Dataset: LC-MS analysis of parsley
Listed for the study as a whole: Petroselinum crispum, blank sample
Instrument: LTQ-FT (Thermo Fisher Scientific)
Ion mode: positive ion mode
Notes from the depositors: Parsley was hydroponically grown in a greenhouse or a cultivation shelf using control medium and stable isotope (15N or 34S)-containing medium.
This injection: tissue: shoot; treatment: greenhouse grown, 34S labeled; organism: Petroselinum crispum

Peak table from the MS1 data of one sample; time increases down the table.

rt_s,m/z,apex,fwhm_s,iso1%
4605,518.3231,5.4e5,25,29
4608,416.2488,6.3e5,25,25
4657,1470.1668,3.3e5,22,-
4659,1102.8182,8.4e5,19,15
4659,1102.5683,6.5e5,19,104
4659,1103.3217,4.9e5,19,5
4659,1102.3152,2.6e5,19,-
4665,599.4091,2.4e5,18,44
4675,273.1959,2.4e5,26,21
4695,209.1170,2.5e6,30,14
4695,250.1435,1.2e6,30,15
4695,194.0935,6.3e5,30,10
4703,478.2920,1.8e6,21,25
4732,359.2214,1.5e6,24,25
4732,341.2110,7.6e5,24,24
4732,376.2481,4.3e5,24,25
4771,672.4167,4.7e5,24,34
4771,655.3900,3.1e5,24,33
4783,478.2926,1.5e6,24,25
4831,234.1851,1.2e6,31,17
4831,467.3627,2.3e5,23,29
4835,520.3391,1.5e6,23,29
4871,583.4148,6.4e5,23,46
4871,532.3482,5.9e5,26,30
4871,497.3107,2.7e5,26,29
4871,353.2684,2.4e5,26,24
4928,520.3393,3.5e6,26,30
4943,782.5686,3.0e6,48,49
4987,433.2583,1.6e6,27,28
4987,450.2850,8.9e5,27,27
4997,355.2267,2.8e6,23,26
4997,767.4493,3.6e5,23,49
4997,745.4669,2.7e5,18,50
4997,411.1931,2.2e5,23,25
4999,373.2372,4.9e6,23,26
4999,390.2638,1.4e6,23,-
4999,371.2215,6.8e5,30,27
4999,395.2191,4.0e5,27,26
4999,762.4936,2.5e5,18,43
5008,826.5225,3.3e5,17,47
5016,454.2928,2.2e6,23,25
5016,907.5782,2.1e5,17,47
5038,450.2851,2.3e5,26,27
5083,343.2266,1.1e6,26,24
5083,714.4422,3.0e5,23,41
5184,248.2008,6.2e5,28,20
5193,301.1069,1.1e6,24,18
5230,496.3397,3.0e6,36,27
5230,991.6722,2.3e5,27,55
5250,271.0963,3.4e6,30,18
5250,203.0338,3.5e5,30,11
5363,277.1434,2.7e5,23,17
5395,522.3556,2.3e5,43,30
5456,352.2483,4.0e5,26,21
5469,726.4424,2.9e5,21,41
5506,618.4279,3.6e5,20,46
5518,888.5328,3.3e5,59,55
5637,618.4272,2.4e5,26,47
5712,645.4011,4.2e5,40,39
5718,698.4478,2.1e6,43,41
5718,663.4108,6.5e5,43,40
5721,501.3580,2.7e5,37,35
5721,719.3777,2.3e5,50,41
5754,710.4479,4.7e5,23,41
5754,693.4214,2.3e5,23,41
5759,371.2216,1.3e6,25,25
5759,353.2112,2.4e5,25,25
5761,393.2038,2.9e5,27,24
5881,738.4322,4.1e5,25,50
5902,694.4052,6.0e5,23,48
5923,650.3789,6.9e5,25,43
5944,606.3527,9.2e5,28,43
5959,599.4101,4.8e5,79,-
5959,617.4196,2.8e5,62,40
5965,562.3267,1.6e6,27,40
5965,938.5651,2.1e5,27,54
5969,700.4645,4.2e5,41,41
5972,633.4155,2.2e5,64,43
5986,518.3001,1.8e6,24,38
5986,523.2555,2.2e5,24,38
6006,457.2473,2.2e5,19,-
6008,474.2736,1.6e6,18,34
6008,479.2291,2.3e5,18,33
6008,566.3122,2.0e5,15,39
6010,794.5066,9.6e5,14,50
6012,430.2475,1.1e6,13,29
6012,600.4142,2.4e5,82,-
6020,756.5550,8.8e5,487,47
6030,618.4276,3.2e5,16,-
6030,619.4339,2.4e5,13,32
6039,726.4800,2.1e6,24,43
6039,691.4424,2.5e5,20,45
6039,747.4087,2.0e5,24,45
6042,794.5070,6.1e5,13,43
6045,615.4055,1.1e6,49,44
6048,928.5536,5.7e5,11,59
6056,738.4800,5.1e5,18,44
6059,884.5262,1.4e6,12,58
6067,618.4283,8.1e5,15,-
6067,619.4344,6.4e5,15,33
6073,840.5001,3.1e6,11,55
6073,861.4297,4.1e5,11,58
6075,452.2439,2.3e5,12,30
6081,910.6489,4.4e5,45,52
6086,796.4732,5.4e6,14,53
6086,817.4032,6.0e5,14,53
6086,779.4474,2.1e5,14,-
6092,794.5073,5.8e5,13,46
6092,618.4282,5.4e5,26,60
6098,780.5306,7.7e5,15,47
6098,745.4902,3.6e5,15,45
6100,752.4475,9.2e6,15,51
6100,773.3770,1.2e6,15,49
6100,735.4214,3.2e5,15,47
6100,757.3990,3.0e5,15,52
6108,393.2795,2.4e5,16,30
6114,708.4216,1.3e7,15,49
6114,729.3510,1.8e6,12,47
6114,713.3756,6.1e5,12,44
6114,691.3949,3.9e5,12,54
6114,601.3450,2.8e5,12,35
6114,722.4388,2.5e5,12,52
6120,936.6647,4.8e5,47,60
6129,664.3950,1.8e7,17,46
6129,685.3248,2.7e6,11,46
6129,669.3500,9.0e5,11,45
6129,678.4115,4.5e5,11,43
6129,557.3187,4.3e5,14,36
6129,647.3681,3.7e5,14,47
6129,692.4279,2.6e5,11,51
6137,778.5126,6.9e5,13,50
6140,761.4862,2.2e5,13,42
6142,620.3681,2.4e7,16,44
6142,625.3251,1.7e6,13,45
6142,634.3852,8.8e5,13,37
6142,513.2927,5.8e5,16,32
6142,648.4014,5.1e5,13,44
6142,690.4123,2.8e5,13,51
6142,704.4279,2.7e5,13,46
6142,603.3427,2.5e5,13,46
6144,641.2989,3.6e6,13,42
6156,604.3744,1.0e6,16,41
6156,469.2655,8.2e5,16,32
6156,646.3853,5.1e5,16,44
6159,576.3422,2.2e7,16,43
6159,597.2723,3.6e6,16,41
6159,581.2983,3.1e6,16,41
6159,590.3584,1.6e6,16,41
6159,660.4009,6.5e5,16,42
6165,728.4963,4.3e5,20,42
6165,822.5397,2.2e5,26,47
6176,532.3156,1.5e7,17,40
6176,537.2715,3.5e6,17,37
6176,553.2459,2.9e6,17,36
6176,546.3319,2.2e6,17,41
6176,560.3476,1.6e6,17,40
6176,616.3746,1.3e6,17,45
6176,602.3587,9.5e5,17,43
6176,425.2393,5.6e5,17,30
6176,588.3792,2.0e5,17,43
6182,491.3169,9.9e5,13,37
6186,513.2986,5.3e5,13,36
6186,522.3583,2.9e5,13,33
6188,555.3105,2.5e5,14,37
6192,488.2896,8.6e6,16,36
6192,493.2452,1.6e6,16,36
6192,502.3054,1.3e6,16,34
6192,509.2192,1.3e6,16,37
6192,572.3476,1.1e6,16,40
6192,516.3208,1.1e6,16,35
6192,558.3319,7.8e5,16,39
6192,381.2127,3.8e5,16,24
6199,576.3427,4.7e5,17,37
6209,617.4209,2.5e6,23,43
6209,616.4107,4.3e5,50,-
6209,639.4035,3.4e5,23,48
6209,655.3769,2.2e5,23,42
6216,444.2631,1.9e6,16,32
6216,465.1927,2.8e5,16,27
6216,449.2188,2.4e5,16,32
6216,458.2792,2.1e5,16,35
6216,514.3053,2.1e5,16,38
6240,599.4097,1.3e7,40,49
6240,615.4059,8.0e5,50,-
6240,583.4158,5.0e5,39,47
6240,435.2901,3.3e5,42,31
6240,565.4049,2.6e5,33,41
6261,926.5857,1.2e6,33,55
6264,585.4535,2.3e5,21,39
6267,536.3744,7.4e5,21,36
6267,1031.6404,5.8e5,17,73
6269,505.3319,2.7e6,21,37
6269,527.3140,7.3e5,23,35
6269,550.3901,5.3e5,21,41
6269,1026.6846,4.7e5,14,77
6269,543.2877,3.7e5,17,35
6282,583.4156,4.1e5,20,-
6285,584.4210,2.8e5,22,-
6294,806.5427,3.6e5,15,47
